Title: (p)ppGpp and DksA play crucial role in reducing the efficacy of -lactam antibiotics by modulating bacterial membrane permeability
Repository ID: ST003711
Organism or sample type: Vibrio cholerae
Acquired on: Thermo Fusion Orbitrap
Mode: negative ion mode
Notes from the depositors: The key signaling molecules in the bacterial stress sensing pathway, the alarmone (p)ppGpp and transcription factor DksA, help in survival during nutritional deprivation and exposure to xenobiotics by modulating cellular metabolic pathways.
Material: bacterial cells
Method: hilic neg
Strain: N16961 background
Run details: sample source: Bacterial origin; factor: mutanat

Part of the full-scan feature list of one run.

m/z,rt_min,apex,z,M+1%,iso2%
523.1087,2.62,6.7e3,-,-,-
106.0409,2.62,6.6e3,-,-,-
301.0211,2.62,6.4e3,-,-,-
119.9468,2.62,6.3e3,-,-,-
243.1098,2.62,6.2e3,-,-,-
302.9543,2.62,5.9e3,-,-,-
328.0789,2.62,5.8e3,-,-,-
137.9178,2.62,5.4e3,-,-,-
155.0349,2.65,5.5e4,-,-,-
91.0035,2.65,2.0e4,-,-,-
155.8655,2.65,2.0e4,-,-,-
390.9275,2.65,2.0e4,-,-,-
311.0498,2.65,7.4e3,-,-,-
243.0157,2.65,6.1e3,-,-,-
241.1811,2.65,5.0e3,-,-,-
421.9585,2.68,5.5e4,1,16,78
374.2450,2.68,4.4e4,-,-,-
316.1879,2.68,4.3e4,-,-,-
434.2662,2.68,4.2e4,-,-,-
495.8911,2.68,2.7e4,-,-,-
384.0027,2.68,2.5e4,-,-,-
133.0141,2.68,2.5e4,-,-,-
385.9998,2.68,1.9e4,-,-,-
473.2182,2.68,1.8e4,-,-,-
571.8208,2.68,1.6e4,-,-,-
499.8856,2.68,1.5e4,-,-,-
481.9144,2.68,1.4e4,-,-,-
111.0450,2.68,1.2e4,-,-,-
569.8238,2.68,1.1e4,-,-,-
645.7536,2.68,1.1e4,-,-,-
280.2837,2.68,1.0e4,-,-,-
277.8034,2.68,1.0e4,-,-,-
407.9816,2.68,9.3e3,-,-,-
436.9319,2.68,9.2e3,-,-,-
434.9350,2.68,8.4e3,-,-,-
135.0166,2.68,8.0e3,-,-,-
97.0657,2.68,8.0e3,-,-,-
592.0954,2.68,7.9e3,-,-,-
278.9961,2.68,7.7e3,-,-,-
354.0196,2.68,7.7e3,-,-,-
134.6147,2.68,7.5e3,-,-,-
719.6862,2.68,6.1e3,-,-,-
372.0704,2.71,4.9e4,-,-,-
497.8883,2.71,4.1e4,-,-,-
358.0547,2.71,3.6e4,-,-,-
374.0186,2.71,2.8e4,-,-,-
332.0520,2.71,2.7e4,-,-,-
161.0091,2.71,2.1e4,-,-,-
448.0879,2.71,2.0e4,-,-,-
405.9845,2.71,1.9e4,-,-,-
573.8182,2.71,1.5e4,-,-,-
425.9530,2.71,1.3e4,-,-,-
334.0490,2.71,1.1e4,-,-,-
375.0449,2.71,8.5e3,-,-,-
410.1318,2.71,7.8e3,-,-,-
274.1505,2.71,7.4e3,-,-,-
631.7768,2.71,5.5e3,-,-,-
312.0951,2.74,5.6e4,1,14,-
284.0542,2.74,3.3e4,-,-,-
155.0017,2.74,2.6e4,-,-,-
112.9878,2.74,1.8e4,-,-,-
390.2036,2.74,1.6e4,-,-,-
326.2086,2.74,1.5e4,-,-,-
286.0688,2.74,1.1e4,-,-,-
408.0563,2.74,7.1e3,-,-,-
342.0428,2.74,7.0e3,-,-,-
256.0772,2.77,5.0e4,-,-,-
462.1732,2.77,4.7e4,-,-,-
99.0086,2.77,3.7e4,-,-,-
387.2250,2.77,3.0e4,-,-,-
305.0676,2.77,2.7e4,-,-,-
229.1558,2.77,1.8e4,-,-,-
267.0931,2.77,6.2e3,-,-,-
188.0928,2.80,5.6e4,-,-,-
272.1618,2.80,5.5e4,-,-,-
197.0092,2.80,5.4e4,-,-,-
261.1246,2.80,5.4e4,-,-,-
250.9732,2.80,4.3e4,-,-,-
199.0377,2.80,3.5e4,-,-,-
349.0890,2.80,3.3e4,-,-,-
88.0402,2.80,3.1e4,-,-,-
373.2095,2.80,2.8e4,-,-,-
362.1722,2.80,2.8e4,-,-,-
87.0450,2.80,2.1e4,-,-,-
173.0455,2.80,1.9e4,-,-,-
397.2458,2.80,1.6e4,-,-,-
100.0402,2.80,1.6e4,-,-,-
202.0723,2.80,1.3e4,-,-,-
379.1729,2.80,1.0e4,-,-,-
304.1516,2.83,5.7e4,-,-,-
132.0301,2.83,5.4e4,-,-,-
192.0336,2.83,5.2e4,-,-,-
327.0948,2.83,4.1e4,-,-,-
151.0260,2.83,4.1e4,-,-,-
301.1519,2.83,3.9e4,-,-,-
328.1880,2.83,3.9e4,-,-,-
85.0293,2.83,3.9e4,-,-,-
314.1723,2.83,3.6e4,-,-,-
199.0725,2.83,3.5e4,-,-,-
358.9984,2.83,3.5e4,-,-,-
458.2622,2.83,3.5e4,-,-,-
203.1037,2.83,3.3e4,-,-,-
444.2465,2.83,3.1e4,-,-,-
355.0884,2.83,3.1e4,-,-,-
332.1617,2.83,3.0e4,-,-,-
143.0349,2.83,2.9e4,-,-,-
324.1335,2.83,2.8e4,-,-,-
99.0450,2.83,2.8e4,-,-,-
406.1986,2.83,2.8e4,-,-,-
414.2360,2.83,2.6e4,-,-,-
126.0195,2.83,2.5e4,-,-,-
189.0404,2.83,2.4e4,-,-,-
262.0392,2.83,2.3e4,-,-,-
443.2512,2.83,2.3e4,-,-,-
292.1305,2.83,2.2e4,-,-,-
163.0611,2.83,2.2e4,-,-,-
485.2729,2.83,2.0e4,-,-,-
130.0872,2.83,2.0e4,-,-,-
156.0665,2.83,1.8e4,-,-,-
500.2730,2.83,1.4e4,-,-,-
230.1147,2.83,1.4e4,-,-,-
221.0932,2.83,1.4e4,-,-,-
294.1229,2.83,1.3e4,-,-,-
515.2835,2.83,1.2e4,-,-,-
147.0298,2.83,1.2e4,-,-,-
127.0763,2.83,8.4e3,-,-,-
205.0718,2.83,7.5e3,-,-,-
377.1356,2.86,6.0e4,-,-,-
345.1781,2.86,5.8e4,-,-,-
242.0436,2.86,4.6e4,-,-,-
185.0568,2.86,3.7e4,-,-,-
171.0662,2.86,3.5e4,-,-,-
507.2211,2.86,3.3e4,-,-,-
276.1025,2.86,2.4e4,-,-,-
245.0781,2.86,2.3e4,-,-,-
246.0985,2.86,2.3e4,-,-,-
429.2357,2.86,2.1e4,-,-,-
457.2671,2.86,2.1e4,-,-,-
216.0878,2.86,2.1e4,-,-,-
207.0510,2.86,2.1e4,-,-,-
215.0327,2.86,2.1e4,-,-,-
165.0321,2.86,2.1e4,-,-,-
199.9693,2.86,2.0e4,-,-,-
172.0614,2.86,1.8e4,-,-,-
375.1887,2.86,1.8e4,-,-,-
224.0565,2.86,1.5e4,-,-,-
72.9929,2.86,1.3e4,-,-,-
201.0405,2.86,1.2e4,-,-,-
352.1993,2.86,1.2e4,-,-,-
445.2102,2.86,1.1e4,-,-,-
309.0954,2.86,7.3e3,-,-,-
95.0249,2.86,6.1e3,-,-,-
103.0035,2.89,4.3e4,-,-,-
340.0722,2.89,4.1e4,-,-,-
331.1625,2.89,3.9e4,-,-,-
191.0561,2.89,3.2e4,-,-,-
284.1618,2.89,2.7e4,-,-,-
493.2306,2.89,2.6e4,-,-,-
141.9237,2.89,2.5e4,-,-,-
178.9518,2.89,2.2e4,-,-,-
164.0577,2.89,2.2e4,-,-,-
390.1707,2.89,2.1e4,-,-,-
165.0405,2.89,1.8e4,-,-,-
175.0611,2.89,1.8e4,-,-,-
267.1464,2.89,1.7e4,-,-,-
252.9703,2.89,1.3e4,-,-,-
390.2944,2.89,1.1e4,-,-,-
225.0981,2.89,9.8e3,-,-,-
277.9923,2.89,9.5e3,-,-,-
341.1833,2.89,8.0e3,-,-,-
346.9283,2.89,6.6e3,-,-,-
165.0193,2.92,5.3e4,-,-,-
181.0506,2.92,4.3e4,-,-,-
287.0555,2.92,3.6e4,-,-,-
91.0551,2.92,3.5e4,-,-,-
378.1673,2.92,3.3e4,-,-,-
281.0549,2.92,3.3e4,-,-,-
165.0767,2.92,2.7e4,-,-,-
162.0420,2.92,2.2e4,-,-,-
311.0242,2.92,2.1e4,-,-,-
288.8927,2.92,2.0e4,-,-,-
257.0893,2.92,2.0e4,-,-,-
467.2441,2.92,1.6e4,-,-,-
269.2488,2.92,1.6e4,-,-,-
171.0078,2.92,1.4e4,-,-,-
91.0300,2.92,1.1e4,-,-,-
517.2628,2.92,9.9e3,-,-,-
486.2573,2.92,6.4e3,-,-,-
116.0796,2.92,6.4e3,-,-,-
195.0510,2.95,6.1e4,-,-,-
96.9696,2.95,6.0e4,-,-,-
325.1844,2.95,4.8e4,1,17,-
258.7644,2.95,4.1e4,-,-,-
247.1705,2.95,3.8e4,-,-,-
92.9278,2.95,3.8e4,-,-,-
332.6970,2.95,3.6e4,-,-,-
334.6943,2.95,3.5e4,-,-,-
256.7673,2.95,3.3e4,-,-,-
135.9208,2.95,3.0e4,-,-,-
415.2201,2.95,2.6e4,-,-,-
